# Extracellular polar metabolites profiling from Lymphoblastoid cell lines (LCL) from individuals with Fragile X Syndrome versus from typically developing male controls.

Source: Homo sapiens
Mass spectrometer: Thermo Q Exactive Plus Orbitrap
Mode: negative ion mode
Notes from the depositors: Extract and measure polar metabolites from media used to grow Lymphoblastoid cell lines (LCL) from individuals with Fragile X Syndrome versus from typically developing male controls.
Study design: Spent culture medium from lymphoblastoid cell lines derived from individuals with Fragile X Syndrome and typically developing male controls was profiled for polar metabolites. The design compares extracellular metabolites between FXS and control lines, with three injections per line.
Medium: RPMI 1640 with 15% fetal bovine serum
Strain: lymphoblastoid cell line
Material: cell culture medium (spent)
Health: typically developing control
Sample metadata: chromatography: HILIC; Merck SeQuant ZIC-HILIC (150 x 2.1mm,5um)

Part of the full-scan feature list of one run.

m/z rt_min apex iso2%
170.996 8.78 8.1e4 -
228.960 8.78 7.1e4 -
267.072 8.78 1.4e5 -
866.356 8.80 1.4e5 -
344.082 8.80 1.1e5 -
123.044 8.80 8.3e4 -
135.970 8.80 7.8e4 -
313.974 8.80 6.1e4 -
128.070 8.80 4.8e4 -
89.034 8.82 3.3e5 -
134.035 8.82 3.1e5 -
177.077 8.82 1.6e5 -
184.062 8.82 1.4e5 -
116.024 8.82 1.3e5 -
196.903 8.82 1.2e5 -
132.023 8.82 1.1e5 -
158.046 8.82 1.0e5 -
134.071 8.82 9.5e4 -
173.008 8.82 9.5e4 -
89.042 8.82 9.4e4 -
152.046 8.82 9.4e4 -
191.056 8.82 9.4e4 -
115.014 8.82 9.2e4 -
214.073 8.82 9.1e4 -
139.050 8.82 9.0e4 -
336.999 8.82 8.2e4 -
200.093 8.82 7.4e4 -
138.030 8.82 7.2e4 -
196.062 8.82 6.9e4 -
100.925 8.82 6.4e4 -
84.937 8.82 6.1e4 -
204.088 8.82 5.8e4 -
193.072 8.82 5.6e4 -
131.070 8.82 5.5e4 -
248.973 8.82 5.5e4 -
345.029 8.82 5.0e4 -
301.065 8.83 4.4e5 2
335.003 8.85 1.5e5 -
202.073 8.85 1.3e5 -
356.985 8.85 1.2e5 -
205.072 8.85 6.6e4 -
178.061 8.85 5.0e4 -
323.047 8.85 1.3e5 -
224.023 8.85 5.7e4 -
278.981 8.87 4.7e5 -
367.105 8.87 3.7e5 -
96.976 8.87 2.9e5 -
186.078 8.87 2.6e5 -
137.891 8.87 2.4e5 -
138.066 8.87 1.1e5 -
190.073 8.87 9.8e4 -
166.061 8.87 8.5e4 -
273.883 8.87 8.4e4 -
150.030 8.87 7.9e4 -
161.082 8.87 7.6e4 -
133.026 8.87 6.9e4 -
151.050 8.87 6.8e4 -
96.055 8.87 6.4e4 -
133.059 8.87 6.1e4 -
199.073 8.87 5.1e4 -
156.029 8.87 5.1e4 -
202.035 8.87 4.9e4 -
274.973 8.88 2.7e5 -
148.051 8.89 3.2e5 -
160.060 8.89 2.4e5 -
207.955 8.89 2.3e5 -
142.050 8.89 1.3e5 -
146.071 8.89 1.2e5 -
330.067 8.89 1.2e5 -
144.975 8.89 1.1e5 -
322.983 8.89 8.9e4 -
229.961 8.89 8.3e4 -
169.954 8.89 7.6e4 -
288.053 8.89 7.0e4 -
162.892 8.89 6.4e4 -
274.014 8.89 5.7e4 -
343.020 8.89 5.4e4 -
112.998 8.89 5.4e4 -
233.954 8.89 5.3e4 -
123.948 8.89 4.8e4 -
321.985 8.90 4.9e4 -
99.925 8.92 4.1e5 -
125.964 8.92 3.0e5 -
206.958 8.92 1.9e5 -
212.013 8.92 1.9e5 -
232.955 8.92 1.7e5 -
132.034 8.92 1.5e5 -
132.033 8.92 1.3e5 -
230.024 8.92 6.2e4 -
320.988 8.94 2.1e5 -
342.969 8.94 1.6e5 -
309.032 8.94 1.1e5 -
216.853 8.94 6.7e4 -
344.965 8.94 5.2e4 -
331.014 8.95 7.7e4 -
271.948 8.95 5.2e4 -
273.966 8.95 5.1e4 -
91.029 8.97 4.5e5 -
154.011 8.97 4.0e5 -
171.005 8.97 9.5e4 -
343.967 8.97 5.2e4 -
219.175 8.97 5.2e4 -
272.883 8.97 3.7e5 -
217.007 8.99 2.0e5 -
143.915 8.99 1.1e5 -
316.890 8.99 6.8e4 -
242.873 8.99 6.6e4 -
175.024 9.02 1.6e5 -
161.913 9.02 1.4e5 -
194.004 9.02 1.0e5 -
234.872 9.04 1.2e5 -
166.014 9.04 8.4e4 -
239.115 9.04 4.8e4 -
260.023 9.04 4.3e5 4
239.040 9.06 5.8e4 -
201.077 9.09 9.8e4 -
214.073 9.09 9.8e4 -
282.005 9.09 7.8e4 -
239.871 9.09 6.9e4 -
296.086 9.09 6.8e4 -
236.870 9.09 6.5e4 -
200.093 9.09 6.5e4 -
211.073 9.09 6.2e4 -
246.955 9.09 5.9e4 -
199.062 9.09 5.2e4 -
240.871 9.09 1.7e5 -
172.957 9.11 1.4e5 -
238.870 9.11 1.4e5 -
118.926 9.11 1.3e5 -
131.045 9.11 9.6e4 -
216.944 9.11 9.2e4 -
196.062 9.11 7.2e4 -
91.930 9.11 6.3e4 -
167.043 9.11 5.5e4 -
341.109 9.11 5.3e4 -
178.061 9.11 5.2e4 -
193.072 9.11 5.1e4 -
118.932 9.11 5.1e4 -
142.040 9.11 5.1e4 -
156.894 9.11 4.7e4 -
253.032 9.12 7.3e4 -
274.105 9.14 3.9e5 1
162.959 9.14 1.2e5 -
103.039 9.14 8.3e4 -
180.957 9.14 4.7e4 -
178.902 9.16 1.5e5 -
74.992 9.16 9.8e4 -
90.922 9.16 7.3e4 -
178.050 9.16 4.7e4 -
228.932 9.19 6.9e4 -
92.928 9.19 6.8e4 -
235.953 9.19 5.5e4 -
154.946 9.19 5.3e4 -
367.105 9.19 2.2e5 -
278.981 9.19 1.4e5 -
237.871 9.21 1.4e5 -
258.038 9.23 7.5e4 -
156.056 9.23 7.5e4 -
122.966 9.23 4.8e4 -
404.105 9.26 1.1e5 -
96.055 9.28 6.6e4 -
366.963 9.28 5.7e4 -
169.051 9.31 4.9e4 -
166.995 9.31 4.8e4 -
135.067 9.31 4.7e4 -
300.991 9.31 1.0e5 -
121.028 9.33 2.4e5 -
227.936 9.33 8.3e4 -
74.005 9.33 7.5e4 -
544.987 9.34 1.0e5 26
200.949 9.35 2.0e5 -
253.987 9.35 9.3e4 -
556.943 9.35 6.9e4 -
262.994 9.35 6.4e4 -
201.948 9.35 5.5e4 -
253.050 9.35 4.9e4 -
523.006 9.36 2.3e5 18
501.024 9.38 3.9e5 16
185.931 9.38 3.8e5 -
244.939 9.38 2.0e5 -
96.976 9.38 1.8e5 -
117.996 9.38 8.0e4 -
202.934 9.38 7.9e4 -
252.942 9.38 2.7e5 -
534.961 9.38 1.7e5 61
251.944 9.38 6.8e4 -
294.952 9.38 6.1e4 -
91.029 9.40 4.6e5 -
90.008 9.40 4.6e5 -
151.983 9.40 4.2e5 -
132.905 9.40 3.6e5 -
338.942 9.40 3.1e5 10
251.910 9.40 2.8e5 -
141.959 9.40 2.4e5 -
276.941 9.40 1.6e5 -
119.024 9.40 1.6e5 -
240.015 9.40 1.0e5 -
204.942 9.40 1.0e5 -
243.100 9.40 7.0e4 -
211.073 9.40 6.3e4 -
242.104 9.40 6.3e4 -
115.902 9.40 6.1e4 -
233.078 9.40 5.7e4 -
133.905 9.40 5.7e4 -
126.055 9.40 5.1e4 -
193.035 9.43 1.4e5 -
258.931 9.43 6.0e4 -
116.910 9.43 5.0e4 -
380.957 9.43 9.4e4 -
261.029 9.43 5.7e4 -
358.975 9.45 2.5e5 10
191.019 9.45 9.2e4 -
124.006 9.45 8.0e4 -
478.935 9.45 7.4e4 -
74.992 9.45 5.9e4 -
216.853 9.45 5.2e4 -
210.007 9.45 4.9e4 -
274.872 9.46 2.1e5 -
456.953 9.46 7.0e4 -
336.994 9.48 3.7e5 8
136.050 9.48 3.3e5 -
86.023 9.48 3.1e5 -
93.008 9.48 1.7e5 -
146.035 9.48 1.4e5 -
173.082 9.48 1.3e5 -
138.066 9.48 1.0e5 -
134.071 9.48 8.7e4 -
94.003 9.48 8.6e4 -
120.019 9.48 8.4e4 -
139.050 9.48 8.2e4 -
178.061 9.48 7.5e4 -
135.030 9.48 5.8e4 -
205.072 9.48 5.7e4 -
176.046 9.48 5.7e4 -
165.077 9.48 5.6e4 -
115.014 9.48 5.0e4 -
137.046 9.48 5.0e4 -
392.914 9.48 4.9e4 -
98.035 9.48 4.7e4 -
490.891 9.48 5.4e4 -
134.035 9.50 4.0e5 -
133.051 9.50 3.6e5 -
296.820 9.50 2.9e5 -
189.077 9.50 2.0e5 -
162.066 9.50 1.9e5 -
172.062 9.50 1.7e5 -
144.056 9.50 1.6e5 -
198.078 9.50 1.5e5 -
173.046 9.50 1.4e5 -
160.051 9.50 1.3e5 -
133.040 9.50 1.2e5 -
146.071 9.50 1.1e5 -
190.073 9.50 1.1e5 -
103.002 9.50 9.8e4 -
210.078 9.50 9.2e4 -
164.046 9.50 8.7e4 -
212.093 9.50 7.6e4 -
196.062 9.50 7.4e4 -
204.088 9.50 6.9e4 -
89.013 9.50 5.9e4 -
142.040 9.50 4.7e4 -
121.051 9.52 3.4e5 -
116.024 9.52 1.2e5 -
158.046 9.52 1.1e5 -
156.056 9.52 8.0e4 -
167.996 9.52 7.1e4 -
115.002 9.55 4.4e5 -
96.959 9.55 2.0e5 -
118.950 9.55 1.6e5 -
96.962 9.55 8.2e4 -
135.055 9.55 7.4e4 -
96.964 9.57 3.2e5 -
97.057 9.57 5.0e4 -
250.856 9.57 5.0e4 -
534.805 9.60 9.8e4 -
135.017 9.60 7.6e4 -
334.880 9.62 4.4e5 -
130.040 9.62 4.2e5 -
178.939 9.62 2.7e5 -
390.901 9.62 2.4e5 -
198.917 9.62 2.3e5 -
225.089 9.62 1.2e5 -
147.030 9.62 1.1e5 -
316.869 9.62 8.4e4 -
72.992 9.62 7.8e4 -
136.961 9.62 7.3e4 -
276.861 9.62 7.1e4 -
110.043 9.62 6.7e4 -
308.058 9.62 5.8e4 -
223.073 9.62 5.1e4 -
412.870 9.62 1.0e5 -
98.023 9.64 4.4e5 -
145.061 9.64 3.7e5 -
71.012 9.64 2.0e5 -
254.067 9.64 1.4e5 -
163.024 9.64 1.1e5 -
136.948 9.64 1.1e5 -
131.045 9.64 1.1e5 -
132.945 9.64 9.7e4 -
586.855 9.64 7.3e4 -
447.818 9.64 5.7e4 -
652.757 9.64 5.3e4 -
398.886 9.65 9.3e4 -
91.029 9.67 3.5e5 -
115.075 9.67 2.6e5 -
181.071 9.67 2.4e5 -
78.955 9.67 2.0e5 -
436.828 9.67 1.6e5 -
236.056 9.67 1.6e5 -
96.938 9.67 1.6e5 -
96.976 9.67 1.4e5 -
180.066 9.67 7.7e4 -
164.071 9.67 7.1e4 -
513.823 9.67 5.2e4 -
147.048 9.67 4.7e4 -
608.837 9.67 4.7e4 -
259.022 9.67 8.3e4 -
143.107 9.69 2.9e5 -
488.878 9.69 1.5e5 -
610.800 9.69 1.4e5 -
135.944 9.69 1.2e5 -
78.951 9.69 7.3e4 -
83.012 9.69 7.0e4 -
170.899 9.69 6.0e4 -
175.984 9.69 5.5e4 -
416.851 9.69 5.1e4 -
78.952 9.69 5.1e4 -
199.133 9.69 4.7e4 -
87.007 9.72 4.0e5 -
137.939 9.72 5.7e4 -
333.060 9.72 5.5e4 -
263.003 9.72 5.2e4 -
262.011 9.74 1.2e5 -
238.977 9.74 9.2e4 -
143.034 9.74 8.8e4 -
230.997 9.74 6.1e4 -
110.999 9.74 5.6e4 -
448.815 9.74 5.0e4 -
125.023 9.76 2.9e5 -
141.018 9.76 2.0e5 -
532.843 9.76 7.2e4 -
595.145 9.76 7.0e4 9
74.992 9.76 6.3e4 -
221.060 9.76 4.9e4 -
140.034 9.76 4.7e4 -
412.882 9.79 3.1e5 -
423.161 9.79 2.7e5 -
91.021 9.79 2.4e5 -
339.200 9.79 1.5e5 -
78.955 9.79 1.3e5 -
265.148 9.79 1.2e5 -
78.960 9.79 1.2e5 -
177.040 9.79 1.0e5 -
133.019 9.79 8.9e4 -
165.018 9.79 8.6e4 -
196.883 9.79 8.3e4 -
312.172 9.79 6.7e4 -
176.943 9.79 6.5e4 -
510.860 9.79 6.4e4 -
358.985 9.79 6.3e4 -
446.821 9.79 6.1e4 -
395.130 9.79 4.9e4 -
118.021 9.79 4.8e4 -
239.077 9.79 8.7e4 -
96.959 9.81 3.3e5 -
225.061 9.81 2.6e5 -
96.972 9.81 1.9e5 -
159.029 9.81 1.3e5 -
138.970 9.81 6.1e4 -
231.006 9.81 5.8e4 -
145.061 9.83 2.4e5 -
409.146 9.83 1.5e5 -
401.069 9.83 1.1e5 8
170.996 9.83 1.1e5 -
437.177 9.83 7.8e4 -
424.165 9.83 6.1e4 -
299.015 9.83 5.9e4 -
308.099 9.84 9.0e4 -
179.884 9.86 4.5e5 -
254.913 9.86 3.6e5 -
96.959 9.86 3.6e5 -
311.169 9.86 3.5e5 -
236.902 9.86 2.3e5 -
176.889 9.86 2.2e5 -
277.033 9.86 1.7e5 -
297.153 9.86 1.1e5 -
494.000 9.86 7.9e4 -
354.839 9.86 7.2e4 -
215.032 9.86 5.5e4 -
278.981 9.86 1.6e5 -
90.008 9.88 4.7e5 -
171.067 9.88 4.5e5 -
120.055 9.88 4.2e5 -
133.051 9.88 4.0e5 -
98.023 9.88 4.0e5 -
105.045 9.88 4.0e5 -
198.892 9.88 3.7e5 -
116.070 9.88 3.6e5 -
186.078 9.88 3.5e5 -
147.067 9.88 3.2e5 -
